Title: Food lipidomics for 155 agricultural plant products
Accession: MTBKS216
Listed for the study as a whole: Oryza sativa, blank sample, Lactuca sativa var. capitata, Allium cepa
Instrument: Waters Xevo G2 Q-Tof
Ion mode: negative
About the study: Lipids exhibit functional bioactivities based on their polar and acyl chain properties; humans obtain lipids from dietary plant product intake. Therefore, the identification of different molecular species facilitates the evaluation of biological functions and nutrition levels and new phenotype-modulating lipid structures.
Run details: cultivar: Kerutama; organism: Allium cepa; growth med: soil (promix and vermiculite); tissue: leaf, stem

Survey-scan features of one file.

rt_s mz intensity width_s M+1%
219 838.409 3.5e2 12 -
220 322.714 3.3e2 12 -
225 935.505 6.1e2 10 -
225 100.933 5.9e2 10 -
225 142.881 2.0e2 22 -
234 759.505 6.5e2 17 -
234 671.475 3.3e2 28 -
234 124.050 2.2e2 18 -
236 866.538 6.9e2 6 -
238 1582.111 7.1e2 6 -
238 1577.087 5.8e2 8 -
238 669.444 2.1e2 16 -
240 1436.006 5.2e2 10 -
240 786.526 3.2e2 22 -
240 485.278 2.4e2 13 -
242 1496.055 7.9e2 17 -
242 1487.031 5.0e2 8 -
244 975.637 6.2e2 9 -
244 865.564 4.7e2 9 -
244 700.505 3.6e2 10 -
246 843.546 8.2e2 5 -
246 100.932 5.0e2 8 -
247 1584.115 8.0e2 5 -
247 873.608 5.7e2 5 -
247 758.497 3.6e2 13 -
247 792.545 2.8e2 17 -
247 699.493 2.6e2 10 -
248 837.564 5.7e2 10 -
248 737.513 3.9e2 8 -
248 142.881 2.1e2 10 -
248 1440.018 2.0e2 5 -
252 661.477 6.1e2 7 -
252 777.546 5.4e2 12 -
252 662.486 4.2e2 7 -
256 1586.130 7.4e2 10 -
256 991.566 3.5e2 11 -
256 1013.635 3.2e2 10 -
256 770.556 2.2e2 12 -
259 819.547 7.2e2 7 69
259 465.431 5.8e2 6 -
259 980.604 2.4e2 15 -
260 793.540 3.5e2 13 -
261 158.977 6.1e2 15 -
261 669.457 4.7e2 8 -
261 845.567 4.6e2 8 -
261 843.601 4.2e2 8 -
261 838.569 3.9e2 8 -
263 100.934 6.6e2 8 -
263 818.573 5.5e2 10 -
264 842.586 6.2e2 19 -
265 990.656 7.0e2 6 -
265 991.642 5.5e2 7 -
265 972.517 4.9e2 13 -
265 1024.542 4.7e2 8 -
265 976.525 4.1e2 7 -
265 1035.543 4.1e2 8 -
265 144.880 4.1e2 11 -
265 839.587 2.2e2 12 -
267 1017.528 6.7e2 8 53
267 219.848 6.0e2 9 -
267 1051.434 5.4e2 6 -
267 1086.366 4.5e2 6 -
267 778.569 3.4e2 12 -
268 195.811 8.2e2 9 -
268 1052.452 5.5e2 7 -
268 749.573 4.8e2 7 -
268 1045.554 3.6e2 9 -
269 1093.380 6.4e2 7 -
269 1013.537 5.2e2 13 60
269 322.715 3.7e2 8 -
270 993.528 6.8e2 6 -
270 320.715 4.5e2 8 -
270 996.518 4.0e2 5 69
270 199.807 3.4e2 10 -
271 760.589 5.3e2 6 47
271 160.839 1.9e2 7 -
272 197.811 4.5e2 7 -
272 123.058 2.7e2 24 -
273 829.564 7.2e2 10 -
273 739.524 6.5e2 7 -
273 671.460 5.3e2 8 -
273 745.551 4.1e2 5 -
273 643.492 2.1e2 6 -
273 685.477 2.0e2 4 -
275 851.595 7.2e2 5 43
275 714.501 6.0e2 9 -
275 758.489 2.5e2 6 -
275 1049.591 2.2e2 8 -
276 109.042 7.9e2 11 -
276 770.575 7.2e2 5 -
276 1015.660 6.7e2 6 -
277 840.498 2.1e2 7 -
278 1022.685 4.1e2 4 -
278 792.536 3.4e2 7 -
278 794.537 2.4e2 10 -
278 869.604 2.1e2 8 -
279 847.593 5.6e2 5 -
279 791.544 2.6e2 6 -
279 871.610 6.4e2 7 -
279 320.720 3.4e2 3 -
